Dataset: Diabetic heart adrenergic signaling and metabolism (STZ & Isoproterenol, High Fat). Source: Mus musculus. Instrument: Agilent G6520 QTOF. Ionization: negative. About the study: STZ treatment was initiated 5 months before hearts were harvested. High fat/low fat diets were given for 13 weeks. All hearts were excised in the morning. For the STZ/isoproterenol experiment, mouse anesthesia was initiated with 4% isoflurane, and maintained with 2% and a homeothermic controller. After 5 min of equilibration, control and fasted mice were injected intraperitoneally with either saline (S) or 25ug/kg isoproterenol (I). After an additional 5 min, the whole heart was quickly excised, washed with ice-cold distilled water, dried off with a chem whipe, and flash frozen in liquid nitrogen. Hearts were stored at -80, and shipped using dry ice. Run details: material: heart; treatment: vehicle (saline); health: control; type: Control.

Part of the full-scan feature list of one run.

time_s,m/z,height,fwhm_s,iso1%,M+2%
1916,778.527,1.6e3,72,-,-
1916,908.566,8.6e2,14,-,-
1916,880.556,8.1e2,6,-,-
1917,725.485,4.1e3,79,74,27
1918,760.497,3.9e3,113,-,-
1919,773.501,8.5e2,53,-,-
1920,1023.323,1.9e3,57,-,-
1920,751.507,1.2e3,65,-,-
1920,284.252,8.6e2,25,-,-
1920,671.558,8.4e2,28,-,-
1922,822.533,4.3e3,97,-,-
1922,818.518,1.9e3,65,-,-
1922,771.533,8.3e2,35,-,-
1923,817.545,1.4e3,37,-,-
1923,1026.324,1.1e3,61,-,-
1924,784.551,3.1e3,61,-,-
1925,777.522,1.4e3,31,-,-
1925,752.501,1.3e3,107,-,-
1926,816.530,2.5e3,211,-,-
1926,655.536,1.7e3,42,-,-
1926,938.964,9.2e2,62,-,-
1928,761.498,2.3e3,101,-,-
1928,762.487,1.0e3,11,-,-
1929,721.450,1.5e3,60,-,-
1929,754.508,1.2e3,76,-,-
1929,672.469,9.8e2,17,-,-
1930,788.497,9.9e2,14,-,-
1930,280.222,8.4e2,15,-,-
1931,900.534,3.8e3,68,-,-
1931,785.554,1.8e3,66,-,-
1931,835.497,1.6e3,9,-,-
1931,700.481,1.2e3,31,-,-
1931,289.043,1.2e3,50,-,-
1931,652.560,7.8e2,68,-,-
1932,1025.323,1.7e3,70,-,-
1932,758.493,8.1e2,10,-,-
1932,632.524,8.1e2,6,-,-
1933,1024.326,1.6e3,69,-,-
1933,842.529,9.3e2,70,-,-
1933,275.092,8.7e2,154,-,-
1933,813.494,8.3e2,9,-,-
1935,849.524,1.6e3,23,-,-
1935,780.531,9.6e2,23,-,-
1935,208.058,8.6e2,97,-,-
1935,890.523,8.2e2,17,-,-
1936,247.031,1.3e3,56,-,-
1936,819.522,1.1e3,32,-,-
1936,850.510,1.0e3,17,-,-
1936,632.531,9.0e2,23,-,-
1937,901.537,1.4e3,69,-,-
1937,802.545,9.1e2,41,60,-
1939,817.544,1.2e3,32,-,-
1939,138.931,8.2e2,85,-,-
1940,422.209,1.1e3,35,-,-
1940,233.028,9.9e2,12,-,-
1940,819.536,9.6e2,8,-,-
1941,232.910,1.6e3,51,-,-
1941,672.477,1.1e3,6,-,-
1942,804.544,1.1e3,74,-,-
1942,672.550,8.2e2,32,-,-
1942,330.962,8.2e2,29,-,-
1943,198.940,9.3e2,10,-,-
1945,612.487,1.3e3,96,-,-
1946,391.268,9.9e2,62,-,-
1946,233.032,8.8e2,7,-,-
1947,519.087,1.4e3,89,-,-
1947,801.531,1.0e3,61,-,-
1947,876.540,8.7e2,27,-,-
1947,772.508,8.3e2,32,-,-
1947,958.192,7.9e2,10,-,-
1948,882.546,1.3e3,57,-,-
1949,116.954,1.2e3,105,-,-
1949,802.535,9.9e2,10,-,-
1949,785.541,9.0e2,7,-,-
1951,257.911,1.1e3,52,-,-
1951,685.572,9.3e2,39,-,-
1954,849.508,1.8e3,5,-,-
1954,762.492,1.1e3,51,-,-
1954,868.544,9.3e2,62,-,-
1954,780.536,9.2e2,27,-,-
1955,806.547,1.3e3,17,-,-
1955,194.898,1.1e3,50,-,-
1955,883.546,9.3e2,64,-,-
1955,907.590,8.9e2,39,-,-
1956,874.503,8.7e2,13,-,-
1956,280.223,8.0e2,20,-,-
1957,316.864,8.2e2,25,-,-
1958,875.526,1.5e3,76,-,-
1958,232.910,1.3e3,77,-,-
1960,908.568,1.9e3,60,65,-
1960,208.922,1.1e3,53,-,-
1960,289.043,1.0e3,23,-,-
1960,177.030,8.1e2,71,-,-
1962,802.541,9.0e2,30,-,-
1962,136.882,8.9e2,45,-,-
1962,208.060,8.5e2,8,-,-
1963,913.544,2.4e3,76,62,-
1963,938.969,8.8e2,18,-,-
1963,123.998,8.3e2,14,-,-
1963,744.523,7.8e2,22,-,-
1964,637.181,1.3e3,94,-,-
1964,672.473,1.3e3,29,-,-
1964,198.942,1.1e3,111,-,-
1964,835.504,8.3e2,7,-,-
1965,787.500,3.5e3,88,43,-
1965,674.466,1.3e3,89,-,-
1966,631.518,3.7e3,161,-,-
1966,672.553,9.1e2,23,51,-
1967,632.529,8.7e2,11,-,-
1967,874.490,8.7e2,10,-,-
1967,613.491,7.9e2,40,-,-
1968,442.115,1.6e3,187,-,-
1968,906.585,1.2e3,69,57,-
1968,325.015,1.1e3,67,-,-
1968,521.085,8.5e2,87,-,-
1968,700.483,8.4e2,7,-,-
1969,671.559,1.1e3,94,-,-
1971,698.485,2.1e3,180,-,-
1972,851.476,8.3e2,9,-,-
1974,675.461,1.1e3,62,-,-
1975,848.509,3.6e3,37,-,-
1975,256.222,9.9e2,68,-,-
1976,233.031,1.1e3,35,-,-
1976,285.083,9.4e2,85,-,-
1977,327.213,8.0e2,11,-,-
1978,732.490,9.7e2,113,57,55
1978,876.531,8.3e2,29,-,-
1979,632.523,8.8e2,10,-,-
1980,897.570,1.2e3,64,-,-
1980,422.205,1.0e3,9,-,-
1980,249.022,8.5e2,44,-,-
1981,749.493,1.3e3,11,-,-
1981,391.271,9.7e2,26,-,-
1982,683.551,1.3e3,67,-,-
1982,672.505,1.0e3,6,-,-
1983,746.484,8.2e2,23,-,-
1984,840.508,1.1e3,20,-,-
1985,752.496,9.8e2,37,-,-
1986,817.528,1.1e3,16,-,-
1986,700.485,9.3e2,20,-,-
1987,367.225,8.0e2,61,-,-
1989,865.540,9.4e2,39,-,-
1991,866.528,2.0e3,57,-,-
1991,247.033,1.4e3,25,-,-
1991,818.525,1.2e3,19,-,-
1992,873.563,1.2e3,70,-,-
1992,275.091,8.4e2,48,-,-
1992,834.519,8.2e2,15,-,-
1993,908.568,1.3e3,16,-,-
1993,120.029,7.9e2,56,-,-
1994,788.502,1.5e3,34,-,-
1995,872.557,2.1e3,93,-,-
1995,864.535,1.5e3,69,-,-
1995,867.530,1.2e3,50,-,-
1995,632.532,8.2e2,6,-,-
1996,802.533,8.3e2,4,-,-
1997,821.550,1.0e3,12,-,-
1998,208.058,9.3e2,66,-,-
1999,669.550,9.2e2,98,-,-
2000,600.208,8.5e2,57,-,-
2001,684.571,1.7e3,158,-,-
2001,672.508,1.2e3,7,-,-
2002,761.501,1.1e3,48,-,-
2003,465.105,1.2e3,45,-,-
2003,874.501,1.1e3,42,-,-
2003,391.269,9.9e2,27,-,-
2004,519.087,1.5e3,28,-,-
2005,325.013,7.8e2,12,-,-
2006,247.034,9.1e2,12,-,-
2006,842.525,8.0e2,37,-,-
2006,849.498,2.5e3,50,-,-
2006,817.539,9.9e2,11,-,-
2007,327.216,1.1e3,51,-,-
2008,818.544,8.6e2,10,-,-
2010,257.910,1.1e3,39,-,-
2010,820.549,1.1e3,24,-,-
2011,813.506,1.1e3,8,-,-
2011,256.221,1.0e3,28,-,-
2011,380.957,8.3e2,74,-,-
2012,672.514,1.0e3,9,-,-
2012,817.525,9.9e2,7,-,-
2012,600.211,7.9e2,14,-,-
2013,791.751,1.3e3,12,-,-
2015,194.897,9.5e2,7,-,-
2015,895.586,9.3e2,79,-,-
2016,685.575,8.4e2,82,-,-
2018,874.512,9.2e2,6,-,-
2022,824.514,1.3e3,105,-,-
2024,671.560,1.1e3,51,-,-
2025,283.247,2.0e3,12,26,-
2025,873.565,1.0e3,7,-,-
2025,430.953,8.0e2,18,-,-
2026,846.557,1.5e3,35,-,-
2026,325.012,8.5e2,7,-,-
2027,818.546,8.3e2,13,-,-
2028,593.541,1.4e3,10,-,-
2033,325.016,9.0e2,52,-,-
2035,256.223,8.9e2,10,-,-
2035,795.542,8.6e2,26,-,-
2035,788.498,8.5e2,12,-,-
